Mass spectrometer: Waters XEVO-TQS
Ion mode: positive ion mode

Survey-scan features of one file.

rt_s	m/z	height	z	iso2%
192	181.211	1.4e6	-	-
194	139.671	2.9e6	-	-
194	142.679	2.7e6	-	-
194	260.961	2.0e6	-	-
194	176.218	1.8e6	-	-
195	194.908	2.9e6	-	-
195	149.336	2.3e6	-	-
195	190.299	2.0e6	-	-
195	189.083	1.9e6	-	-
195	164.313	1.7e6	-	-
195	163.673	1.5e6	-	-
196	142.615	3.1e6	-	-
196	256.673	2.4e6	-	-
196	130.198	2.3e6	-	-
196	125.014	2.1e6	-	-
196	194.780	2.0e6	-	-
197	132.055	2.3e6	-	-
197	143.191	2.2e6	-	-
197	139.863	2.2e6	-	-
197	124.758	2.2e6	-	-
197	256.289	1.7e6	-	-
198	226.526	2.6e6	-	-
198	343.784	2.5e6	-	-
198	219.294	2.5e6	-	-
198	159.321	2.4e6	-	-
198	278.370	2.3e6	-	-
198	163.929	2.3e6	-	-
198	122.198	2.0e6	-	-
198	131.735	1.9e6	-	-
198	203.036	1.7e6	-	-
198	178.906	1.7e6	-	-
199	388.395	2.8e6	-	-
199	192.795	1.7e6	-	-
200	127.894	3.5e6	-	-
200	191.835	2.7e6	-	-
200	150.296	2.6e6	-	-
200	189.595	1.9e6	-	-
200	256.481	1.9e6	-	-
200	178.074	1.8e6	-	-
201	387.947	3.4e6	-	-
201	138.839	2.9e6	-	-
201	217.181	2.9e6	-	-
201	163.865	2.4e6	-	-
201	137.559	2.2e6	-	-
201	74.386	2.1e6	-	-
201	161.881	1.9e6	-	-
201	191.515	1.5e6	-	-
202	203.164	3.2e6	-	-
202	177.818	2.4e6	-	-
202	184.091	2.1e6	-	-
202	195.036	1.8e6	-	-
203	135.191	3.0e6	-	-
203	138.135	2.9e6	-	-
203	180.634	2.7e6	-	-
203	130.006	2.5e6	-	-
203	162.137	2.4e6	-	-
203	194.652	1.9e6	-	-
203	121.174	1.8e6	-	-
203	202.460	1.6e6	-	-
204	128.214	3.3e6	-	-
204	388.267	2.8e6	-	-
204	388.203	2.7e6	-	-
205	387.819	3.5e6	-	-
205	175.386	2.9e6	-	-
205	200.604	2.4e6	-	-
205	138.071	2.3e6	-	-
205	159.641	2.2e6	-	-
205	89.043	2.0e6	-	-
205	142.935	2.0e6	-	-
205	120.662	1.9e6	-	-
205	88.723	1.4e6	-	-
206	387.627	3.7e6	-	-
206	192.987	2.6e6	-	-
206	191.579	2.3e6	-	-
206	149.336	2.0e6	-	-
206	177.498	2.0e6	-	-
206	125.014	1.8e6	-	-
206	199.068	1.6e6	-	-
207	138.263	3.3e6	-	-
207	163.801	2.4e6	-	-
207	191.323	2.4e6	-	-
207	387.499	2.2e6	-	-
207	116.309	1.4e6	-	-
208	130.134	2.7e6	-	-
208	138.455	2.7e6	-	-
208	387.691	2.5e6	-	-
208	387.563	2.4e6	-	-
208	111.125	2.3e6	-	-
208	256.993	1.9e6	-	-
208	139.223	1.5e6	-	-
209	128.086	3.7e6	-	-
209	164.185	2.6e6	-	-
209	177.370	2.5e6	-	-
209	192.219	2.4e6	-	-
209	388.459	2.1e6	-	-
209	189.979	2.0e6	-	-
209	139.991	1.9e6	-	-
209	217.885	1.8e6	-	-
209	179.162	1.8e6	-	-
210	183.899	2.3e6	-	-
211	121.046	3.4e6	-	-
211	175.898	3.3e6	-	-
211	149.464	2.7e6	-	-
211	99.220	2.7e6	-	-
211	120.726	2.6e6	-	-
211	282.787	2.3e6	-	-
211	110.805	2.1e6	-	-
211	134.039	2.0e6	-	-
211	133.783	1.9e6	-	-
211	124.566	1.7e6	-	-
211	139.479	1.6e6	-	-
211	344.104	1.5e6	-	-
212	128.150	3.6e6	-	-
212	121.686	3.0e6	-	-
212	178.778	2.5e6	-	-
212	128.342	2.1e6	-	-
212	217.949	1.6e6	-	-
213	256.673	3.1e6	-	-
213	135.127	3.0e6	-	-
213	191.387	2.8e6	-	-
213	138.519	2.6e6	-	-
213	138.007	2.5e6	-	-
213	119.510	2.1e6	-	-
213	219.294	2.1e6	-	-
213	150.296	2.0e6	-	-
213	194.780	1.9e6	-	-
213	202.460	1.7e6	-	-
214	142.935	2.7e6	-	-
214	163.545	2.4e6	-	-
214	160.409	2.4e6	-	-
214	129.878	2.4e6	-	-
214	121.622	2.3e6	-	-
214	191.515	2.3e6	-	-
214	183.579	2.1e6	-	-
214	180.506	2.1e6	-	-
214	216.477	2.0e6	-	-
214	138.135	2.0e6	-	-
214	183.707	2.0e6	-	-
214	189.531	1.9e6	-	-
215	139.159	2.2e6	-	-
216	181.082	3.5e6	-	-
216	181.146	2.7e6	-	-
216	183.835	2.6e6	-	-
216	139.863	2.3e6	-	-
216	98.324	2.2e6	-	-
216	189.723	1.9e6	-	-
216	129.942	1.7e6	-	-
216	179.226	1.6e6	-	-
217	226.526	3.1e6	-	-
217	256.929	2.8e6	-	-
217	177.818	2.1e6	-	-
218	217.181	3.5e6	-	-
218	176.218	2.3e6	-	-
218	191.451	2.3e6	-	-
218	190.107	2.3e6	-	-
219	137.815	2.9e6	-	-
219	172.506	2.8e6	-	-
219	111.061	2.4e6	-	-
219	129.686	2.2e6	-	-
219	164.057	2.2e6	-	-
219	179.098	2.2e6	-	-
220	189.915	3.1e6	-	-
220	203.036	2.8e6	-	-
220	88.659	2.0e6	-	-
220	178.138	2.0e6	-	-
220	148.312	2.0e6	-	-
220	194.908	1.7e6	-	-
221	139.095	3.7e6	-	-
221	138.903	3.1e6	-	-
221	432.495	2.8e6	-	-
221	192.219	2.4e6	-	-
221	178.010	2.4e6	-	-
221	139.735	2.4e6	-	-
221	184.283	2.3e6	-	-
221	181.723	2.2e6	-	-
221	184.155	2.1e6	-	-
221	256.545	2.0e6	-	-
221	139.671	1.8e6	-	-
221	188.955	1.7e6	-	-
222	172.570	3.6e6	-	-
222	124.950	2.9e6	-	-
222	149.336	2.9e6	-	-
222	132.439	2.6e6	-	-
222	163.929	2.4e6	-	-
222	163.353	2.4e6	-	-
222	178.906	2.3e6	-	-
222	143.063	2.1e6	-	-
222	184.091	1.8e6	-	-
222	161.945	1.6e6	-	-
223	216.605	2.6e6	-	-
223	180.442	2.5e6	-	-
223	181.979	2.3e6	-	-
223	137.943	2.3e6	-	-
223	175.706	2.2e6	-	-
223	190.299	2.2e6	-	-
223	129.622	2.1e6	-	-
223	159.641	2.1e6	-	-
223	129.750	1.9e6	-	-
223	139.799	1.8e6	-	-
224	431.535	3.6e6	-	-
224	182.299	2.6e6	-	-
224	121.942	2.5e6	-	-
224	120.662	2.4e6	-	-
224	432.879	1.7e6	-	-
224	183.963	1.6e6	-	-
225	127.958	3.2e6	-	-
225	163.865	2.6e6	-	-
225	432.559	2.6e6	-	-
225	174.234	2.2e6	-	-
225	207.005	2.0e6	-	-
226	175.322	3.0e6	-	-
226	202.844	3.0e6	-	-
226	127.830	2.9e6	-	-
226	175.450	2.4e6	-	-
226	164.121	2.3e6	-	-
226	218.333	2.2e6	-	-
227	150.168	2.8e6	-	-
227	131.351	2.5e6	-	-
227	226.526	2.4e6	-	-
227	74.386	2.3e6	-	-
227	121.174	2.1e6	-	-
228	181.915	2.7e6	-	-
228	122.134	2.3e6	-	-
228	124.758	2.1e6	-	-
228	163.545	2.1e6	-	-
228	282.787	2.0e6	-	-
228	189.019	1.6e6	-	-
229	149.528	3.5e6	-	-
229	142.871	2.1e6	-	-
229	177.754	1.9e6	-	-
229	130.262	1.8e6	-	-
229	129.942	1.8e6	-	-
230	202.588	2.9e6	-	-
230	143.191	2.6e6	-	-
230	129.878	2.5e6	-	-
230	120.534	2.5e6	-	-
230	130.070	2.2e6	-	-
230	130.006	2.2e6	-	-
230	288.739	2.1e6	-	-
230	181.595	1.9e6	-	-
230	282.851	1.8e6	-	-
231	203.100	3.1e6	-	-
231	219.294	2.8e6	-	-
231	116.373	2.6e6	-	-
231	119.446	1.9e6	-	-
231	193.051	1.9e6	-	-
232	163.737	2.4e6	-	-
232	184.091	2.1e6	-	-
232	127.574	2.1e6	-	-
233	216.797	3.2e6	-	-
233	202.716	3.2e6	-	-
233	147.288	2.8e6	-	-
233	256.417	2.6e6	-	-
233	134.551	2.5e6	-	-
233	216.541	2.2e6	-	-
233	387.691	2.1e6	-	-
233	162.137	2.1e6	-	-
233	137.559	1.9e6	-	-
233	206.877	1.9e6	-	-
234	192.027	3.5e6	-	-
234	132.503	2.6e6	-	-
234	183.771	2.4e6	-	-
234	161.753	2.4e6	-	-
234	256.609	2.3e6	-	-
234	183.963	2.2e6	-	-
234	125.078	2.2e6	-	-
234	130.134	2.2e6	-	-
234	137.751	2.2e6	-	-
234	182.171	2.0e6	-	-
235	256.737	3.3e6	-	-
235	135.063	2.3e6	-	-
235	192.219	2.2e6	-	-
235	217.117	2.1e6	-	-
235	121.750	1.9e6	-	-
235	256.545	1.8e6	-	-
235	135.191	1.7e6	-	-
236	182.043	3.1e6	-	-
236	142.807	3.1e6	-	-
236	88.659	2.9e6	-	-
236	217.053	2.9e6	-	-
236	134.743	2.5e6	-	-
236	216.669	2.5e6	-	-
236	226.526	2.4e6	-	-
236	202.972	2.1e6	-	-
236	110.741	2.0e6	-	-
237	163.673	2.2e6	-	-
237	190.299	2.2e6	-	-
237	194.716	1.9e6	-	-
238	176.346	3.2e6	-	-
238	175.578	2.9e6	-	-
238	177.882	2.5e6	-	-
238	164.057	2.3e6	-	-
238	142.999	2.2e6	-	-
238	256.993	2.1e6	-	-
238	183.899	2.1e6	-	-
238	175.706	2.1e6	-	-
238	138.199	2.0e6	-	-
238	181.787	2.0e6	-	-
238	120.598	2.0e6	-	-
239	227.358	2.4e6	-	-
239	133.271	2.2e6	-	-
239	147.352	1.8e6	-	-
240	181.979	3.5e6	-	-
240	257.057	2.8e6	-	-
240	110.933	2.6e6	-	-
240	189.787	2.5e6	-	-
240	161.369	2.3e6	-	-
240	178.970	2.2e6	-	-
240	166.809	1.8e6	-	-
241	120.854	2.9e6	-	-
241	181.851	2.8e6	-	-
241	139.223	2.7e6	-	-
241	120.278	2.5e6	-	-
241	138.519	2.2e6	-	-
241	133.207	2.2e6	-	-
241	142.935	2.0e6	-	-
241	139.799	2.0e6	-	-
241	129.814	2.0e6	-	-
241	203.228	1.8e6	-	-
242	216.925	3.7e6	-	-
242	128.278	3.1e6	-	-
242	216.477	2.6e6	-	-
242	137.623	2.2e6	-	-
242	127.574	2.0e6	-	-
242	111.061	1.9e6	-	-
243	138.007	2.7e6	-	-
243	161.817	2.7e6	-	-
243	202.652	2.6e6	-	-
243	99.220	2.6e6	-	-
243	203.036	2.2e6	-	-
243	181.723	2.2e6	-	-
243	137.431	2.2e6	-	-
243	177.818	2.0e6	-	-
244	132.567	2.9e6	-	-
244	124.822	2.8e6	-	-
244	143.127	2.5e6	-	-
244	182.107	2.5e6	-	-
244	121.622	2.2e6	-	-
244	122.070	1.7e6	-	-
244	130.198	1.6e6	-	-
245	476.978	3.0e6	-	-
245	190.171	2.6e6	-	-
245	279.330	2.5e6	-	-
245	116.437	2.4e6	-	-
245	477.234	2.0e6	-	-
245	161.625	1.8e6	-	-
245	161.433	1.7e6	-	-
246	189.851	3.5e6	-	-
246	476.786	3.0e6	-	-
246	180.570	2.8e6	-	-
246	476.914	2.5e6	-	-
246	476.850	2.5e6	-	-
247	121.878	3.7e6	-	-
247	476.594	3.6e6	-	-
247	134.807	2.8e6	-	-
247	121.942	2.8e6	-	-
247	477.042	2.7e6	-	-
247	176.090	2.7e6	-	-
247	178.074	2.5e6	-	-
247	131.799	2.4e6	-	-
247	476.722	2.4e6	-	-
247	481.075	2.3e6	-	-
247	164.185	2.2e6	-	-
247	477.170	2.1e6	-	-
247	176.218	2.0e6	-	-
248	192.091	3.4e6	-	-
248	129.750	2.3e6	-	-
248	130.070	2.0e6	-	-
248	161.945	2.0e6	-	-
248	194.844	2.0e6	-	-
248	256.609	1.9e6	-	-
249	189.531	3.0e6	-	-
249	138.583	2.9e6	-	-
249	175.450	2.4e6	-	-
249	182.235	2.4e6	-	-
249	192.219	2.4e6	-	-
249	480.818	1.8e6	-	-
250	142.999	2.8e6	-	-
250	181.851	2.6e6	-	-
250	219.294	2.5e6	-	-
251	176.154	3.5e6	-	-
251	226.590	2.7e6	-	-
251	190.299	2.1e6	-	-
251	140.119	1.9e6	-	-
251	189.467	1.8e6	-	-
251	110.805	1.8e6	-	-
251	194.652	1.7e6	-	-
252	177.754	3.0e6	-	-
252	137.751	2.8e6	-	-
252	163.673	2.7e6	-	-
252	189.723	2.3e6	-	-
252	163.865	2.3e6	-	-
252	161.689	1.7e6	-	-
253	256.545	3.6e6	-	-
253	182.171	3.1e6	-	-
253	138.839	3.1e6	-	-
253	181.018	3.0e6	-	-
253	178.138	2.4e6	-	-
253	432.111	2.3e6	-	-
253	161.753	2.3e6	-	-
